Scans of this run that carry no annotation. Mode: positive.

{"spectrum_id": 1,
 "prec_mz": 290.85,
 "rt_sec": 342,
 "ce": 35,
 "mz": [206.88, 252.08, 253.02],
 "rel": [100, 4, 9]}

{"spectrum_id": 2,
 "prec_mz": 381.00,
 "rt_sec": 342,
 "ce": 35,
 "mz": [232.12, 296.39, 310.35, 311.28, 312.01, 313.13, 314.14, 334.98, 362.20, 363.14, 364.09],
 "rel": [17, 4, 5, 10, 100, 13, 12, 18, 27, 4, 5]}

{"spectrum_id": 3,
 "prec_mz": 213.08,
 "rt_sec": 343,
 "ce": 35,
 "mz": [195.11, 196.07, 197.10],
 "rel": [16, 100, 6]}

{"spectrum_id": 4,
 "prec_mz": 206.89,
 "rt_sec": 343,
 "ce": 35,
 "mz": [122.98, 130.20, 133.20, 145.24, 151.20],
 "rel": [100, 9, 3, 3, 7]}

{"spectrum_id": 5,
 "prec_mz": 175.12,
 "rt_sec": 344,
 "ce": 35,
 "mz": [60.05, 70.13, 112.18, 114.19, 116.16, 130.18, 140.10, 141.11, 157.17, 158.09, 159.04],
 "rel": [37, 5, 5, 3, 35, 28, 21, 5, 50, 100, 16]}

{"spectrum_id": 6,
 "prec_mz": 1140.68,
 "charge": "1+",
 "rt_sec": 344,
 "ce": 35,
 "mz": [1010.55, 1011.68, 1053.62, 1081.61, 1082.63, 1083.64, 1084.62, 1121.66, 1122.72, 1123.67],
 "rel": [4, 3, 5, 100, 60, 20, 7, 42, 22, 6]}

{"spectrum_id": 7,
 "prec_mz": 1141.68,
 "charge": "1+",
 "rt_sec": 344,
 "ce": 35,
 "mz": [1010.48, 1081.63, 1082.67, 1083.65, 1084.69, 1121.65, 1122.68, 1123.69, 1124.75],
 "rel": [6, 100, 58, 26, 7, 34, 24, 10, 3]}

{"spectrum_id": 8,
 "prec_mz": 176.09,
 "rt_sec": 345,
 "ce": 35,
 "mz": [60.06, 70.17, 112.13, 115.35, 116.09, 130.17, 140.10, 141.07, 157.18, 158.15, 159.19],
 "rel": [30, 4, 4, 3, 32, 26, 26, 8, 48, 100, 15]}

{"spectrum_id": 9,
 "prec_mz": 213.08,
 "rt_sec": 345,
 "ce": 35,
 "mz": [195.13, 196.14, 197.16],
 "rel": [21, 100, 7]}

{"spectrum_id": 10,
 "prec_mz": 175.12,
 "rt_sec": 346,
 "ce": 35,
 "mz": [60.03, 70.05, 112.11, 114.14, 116.15, 130.08, 140.11, 141.12, 157.12, 158.08, 159.13],
 "rel": [35, 5, 6, 3, 38, 27, 22, 6, 47, 100, 10]}

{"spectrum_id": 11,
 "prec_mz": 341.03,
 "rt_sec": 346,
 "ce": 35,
 "mz": [208.97],
 "rel": [100]}

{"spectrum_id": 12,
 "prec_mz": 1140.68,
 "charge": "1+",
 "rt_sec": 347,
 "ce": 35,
 "mz": [1010.57, 1081.64, 1082.62, 1083.61, 1084.77, 1111.50, 1121.68, 1122.70, 1123.66],
 "rel": [6, 100, 51, 24, 5, 3, 29, 21, 8]}

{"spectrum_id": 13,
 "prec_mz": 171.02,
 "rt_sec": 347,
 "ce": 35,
 "mz": [72.11, 84.10, 89.17, 97.02, 109.17, 111.94, 129.92, 153.13, 153.99, 155.20],
 "rel": [7, 5, 26, 5, 5, 4, 29, 25, 100, 36]}

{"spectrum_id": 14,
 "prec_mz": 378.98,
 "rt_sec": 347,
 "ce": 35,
 "mz": [209.14, 247.09, 310.03, 311.01, 311.97],
 "rel": [6, 6, 100, 12, 28]}

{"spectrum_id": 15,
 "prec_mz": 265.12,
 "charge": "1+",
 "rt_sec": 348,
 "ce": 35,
 "mz": [133.11],
 "rel": [100]}

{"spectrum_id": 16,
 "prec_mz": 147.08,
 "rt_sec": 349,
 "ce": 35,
 "mz": [130.05, 131.13],
 "rel": [100, 5]}

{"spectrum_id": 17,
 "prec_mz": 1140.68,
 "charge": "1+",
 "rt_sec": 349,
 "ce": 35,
 "mz": [1010.61, 1054.80, 1081.63, 1082.67, 1083.77, 1084.69, 1111.71, 1112.79, 1121.72, 1122.66, 1123.70, 1124.71],
 "rel": [5, 5, 100, 70, 29, 8, 4, 4, 44, 23, 14, 3]}

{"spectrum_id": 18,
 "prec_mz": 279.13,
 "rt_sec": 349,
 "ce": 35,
 "mz": [147.09, 204.82],
 "rel": [100, 4]}

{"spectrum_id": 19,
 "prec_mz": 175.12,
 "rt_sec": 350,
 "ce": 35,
 "mz": [60.06, 70.11, 112.03, 114.09, 116.18, 130.18, 140.03, 141.09, 157.18, 158.14, 159.09],
 "rel": [33, 5, 6, 3, 33, 24, 25, 5, 45, 100, 11]}

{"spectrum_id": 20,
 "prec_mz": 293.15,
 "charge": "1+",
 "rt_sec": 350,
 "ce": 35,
 "mz": [130.07, 147.15],
 "rel": [4, 100]}

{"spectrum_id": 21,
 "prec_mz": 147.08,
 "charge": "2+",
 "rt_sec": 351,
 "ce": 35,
 "mz": [130.00, 131.03],
 "rel": [100, 5]}

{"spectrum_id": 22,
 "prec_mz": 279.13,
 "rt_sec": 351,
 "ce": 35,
 "mz": [147.07, 149.21, 204.89, 260.03],
 "rel": [100, 3, 6, 4]}

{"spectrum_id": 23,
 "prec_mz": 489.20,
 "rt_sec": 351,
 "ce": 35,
 "mz": [147.17, 344.10],
 "rel": [100, 5]}

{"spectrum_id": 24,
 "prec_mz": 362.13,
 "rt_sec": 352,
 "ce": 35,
 "mz": [147.14, 198.12, 216.19],
 "rel": [7, 6, 100]}

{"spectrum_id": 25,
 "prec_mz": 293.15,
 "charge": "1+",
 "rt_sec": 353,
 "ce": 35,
 "mz": [130.16, 147.24],
 "rel": [4, 100]}

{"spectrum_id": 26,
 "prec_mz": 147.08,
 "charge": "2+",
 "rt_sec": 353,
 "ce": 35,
 "mz": [130.13, 131.10],
 "rel": [100, 4]}

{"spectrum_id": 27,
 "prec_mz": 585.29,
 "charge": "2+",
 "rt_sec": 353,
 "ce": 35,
 "mz": [340.15, 422.33, 438.14, 439.15, 486.14],
 "rel": [29, 36, 73, 41, 100]}

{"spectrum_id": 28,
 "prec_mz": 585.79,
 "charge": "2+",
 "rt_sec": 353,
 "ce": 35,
 "mz": [293.01, 328.28, 394.42, 438.87, 487.46],
 "rel": [100, 68, 34, 74, 69]}

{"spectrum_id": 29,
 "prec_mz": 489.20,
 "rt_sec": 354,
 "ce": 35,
 "mz": [147.20, 342.28, 344.01],
 "rel": [100, 4, 4]}

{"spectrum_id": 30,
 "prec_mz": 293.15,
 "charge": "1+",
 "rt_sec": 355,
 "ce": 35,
 "mz": [130.17, 147.10],
 "rel": [4, 100]}

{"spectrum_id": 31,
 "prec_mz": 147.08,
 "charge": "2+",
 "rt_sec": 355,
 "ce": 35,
 "mz": [130.08, 131.09],
 "rel": [100, 6]}

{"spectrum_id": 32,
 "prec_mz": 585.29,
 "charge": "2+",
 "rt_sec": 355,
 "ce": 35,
 "mz": [184.29, 396.56, 438.81, 439.72, 487.17],
 "rel": [35, 100, 24, 20, 25]}

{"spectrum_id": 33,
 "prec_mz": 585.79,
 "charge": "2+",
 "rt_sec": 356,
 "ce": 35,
 "mz": [293.01, 421.64, 438.15, 439.15, 487.13],
 "rel": [100, 22, 64, 6, 10]}

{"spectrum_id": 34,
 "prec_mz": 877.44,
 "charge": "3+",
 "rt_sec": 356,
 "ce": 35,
 "mz": [852.96],
 "rel": [100]}

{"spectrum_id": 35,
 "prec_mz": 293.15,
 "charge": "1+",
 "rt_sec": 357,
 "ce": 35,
 "mz": [130.09, 147.09],
 "rel": [4, 100]}

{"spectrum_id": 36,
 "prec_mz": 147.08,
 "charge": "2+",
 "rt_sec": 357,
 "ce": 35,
 "mz": [130.03, 131.12],
 "rel": [100, 4]}

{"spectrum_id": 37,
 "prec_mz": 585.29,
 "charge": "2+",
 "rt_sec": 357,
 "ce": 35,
 "mz": [292.36, 380.94, 486.13, 987.75],
 "rel": [20, 63, 100, 77]}

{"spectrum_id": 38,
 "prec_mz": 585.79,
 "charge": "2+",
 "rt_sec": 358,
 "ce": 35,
 "mz": [292.68, 293.33, 438.43, 489.26],
 "rel": [100, 22, 41, 6]}

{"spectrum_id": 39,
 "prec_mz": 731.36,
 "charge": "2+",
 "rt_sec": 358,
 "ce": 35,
 "mz": [448.22],
 "rel": [100]}

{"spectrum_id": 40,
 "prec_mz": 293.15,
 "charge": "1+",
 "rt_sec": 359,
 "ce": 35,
 "mz": [130.13, 147.11],
 "rel": [5, 100]}

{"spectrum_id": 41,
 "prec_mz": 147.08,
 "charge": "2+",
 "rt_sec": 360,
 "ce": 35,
 "mz": [130.05, 131.12],
 "rel": [100, 6]}

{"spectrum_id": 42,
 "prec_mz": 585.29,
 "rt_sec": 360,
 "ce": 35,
 "mz": [286.80, 340.01, 411.62, 439.80, 568.70],
 "rel": [28, 100, 34, 79, 54]}

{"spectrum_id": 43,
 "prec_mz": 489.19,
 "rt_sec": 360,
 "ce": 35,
 "mz": [147.22, 148.16, 385.14],
 "rel": [100, 15, 5]}

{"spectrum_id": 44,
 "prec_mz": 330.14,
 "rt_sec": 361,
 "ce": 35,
 "mz": [163.12, 184.10, 185.11, 253.09, 285.14, 286.02, 295.34, 311.43, 312.35, 313.30],
 "rel": [4, 100, 6, 6, 16, 7, 3, 6, 9, 6]}

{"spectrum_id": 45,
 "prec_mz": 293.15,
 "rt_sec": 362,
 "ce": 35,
 "mz": [130.13, 147.09],
 "rel": [4, 100]}

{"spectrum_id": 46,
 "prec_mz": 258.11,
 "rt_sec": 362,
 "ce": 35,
 "mz": [104.12, 105.13],
 "rel": [100, 5]}

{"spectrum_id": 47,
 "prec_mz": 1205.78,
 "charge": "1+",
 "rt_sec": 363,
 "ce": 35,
 "mz": [892.51, 1043.46, 1084.53, 1101.41, 1102.60],
 "rel": [5, 13, 5, 100, 52]}

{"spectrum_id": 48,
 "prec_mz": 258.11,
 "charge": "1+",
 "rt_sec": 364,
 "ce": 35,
 "mz": [104.12, 105.12],
 "rel": [100, 7]}

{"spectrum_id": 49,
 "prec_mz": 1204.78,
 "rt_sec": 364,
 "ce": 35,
 "mz": [665.30, 892.48, 1043.51, 1101.53, 1102.67],
 "rel": [8, 8, 7, 100, 7]}

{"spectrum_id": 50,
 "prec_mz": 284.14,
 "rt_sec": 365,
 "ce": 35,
 "mz": [86.26, 87.08, 104.13, 192.44, 193.27, 240.22, 248.21, 264.72, 265.52, 273.82],
 "rel": [6, 9, 100, 16, 8, 5, 4, 4, 4, 7]}

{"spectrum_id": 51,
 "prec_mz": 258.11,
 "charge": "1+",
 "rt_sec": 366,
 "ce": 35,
 "mz": [104.13, 105.15],
 "rel": [100, 5]}

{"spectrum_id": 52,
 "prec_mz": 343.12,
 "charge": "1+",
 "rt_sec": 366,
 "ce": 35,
 "mz": [163.05, 289.11, 325.01],
 "rel": [3, 5, 100]}

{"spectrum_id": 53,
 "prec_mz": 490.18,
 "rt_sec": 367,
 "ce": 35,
 "mz": [148.13],
 "rel": [100]}

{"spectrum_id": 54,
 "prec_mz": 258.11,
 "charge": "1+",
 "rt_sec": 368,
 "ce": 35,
 "mz": [104.10, 105.22],
 "rel": [100, 5]}

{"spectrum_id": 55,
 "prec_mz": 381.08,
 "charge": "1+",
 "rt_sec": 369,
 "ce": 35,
 "mz": [219.12, 290.10, 311.98, 313.20, 314.12],
 "rel": [4, 13, 100, 11, 7]}

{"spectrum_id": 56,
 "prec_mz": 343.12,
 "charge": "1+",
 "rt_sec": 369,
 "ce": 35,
 "mz": [163.02, 180.08, 258.88, 271.05, 288.89, 324.94, 326.02],
 "rel": [4, 5, 3, 5, 26, 100, 11]}

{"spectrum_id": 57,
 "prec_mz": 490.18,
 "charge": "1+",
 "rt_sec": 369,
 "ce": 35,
 "mz": [147.08, 148.05, 310.19],
 "rel": [11, 100, 4]}

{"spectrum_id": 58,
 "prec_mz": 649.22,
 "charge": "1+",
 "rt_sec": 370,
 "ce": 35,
 "mz": [253.05, 258.86, 271.11, 289.00, 325.06, 486.05, 486.77],
 "rel": [7, 5, 15, 30, 100, 10, 15]}

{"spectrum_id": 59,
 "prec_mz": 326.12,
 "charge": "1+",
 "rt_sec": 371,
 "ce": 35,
 "mz": [127.12, 145.17, 163.05, 253.01, 258.81, 270.99, 288.93, 289.95, 307.03],
 "rel": [5, 6, 11, 8, 15, 24, 100, 10, 7]}

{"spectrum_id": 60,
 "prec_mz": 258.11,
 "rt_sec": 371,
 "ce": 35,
 "mz": [104.12, 105.14],
 "rel": [100, 6]}

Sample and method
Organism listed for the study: Solanum melongena
Mass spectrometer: LTQ-FT (Thermo Fisher Scientific)
Run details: tissue: flesh of fruit; organism: Solanum melongena; cultivar: Senryounigou
Dataset: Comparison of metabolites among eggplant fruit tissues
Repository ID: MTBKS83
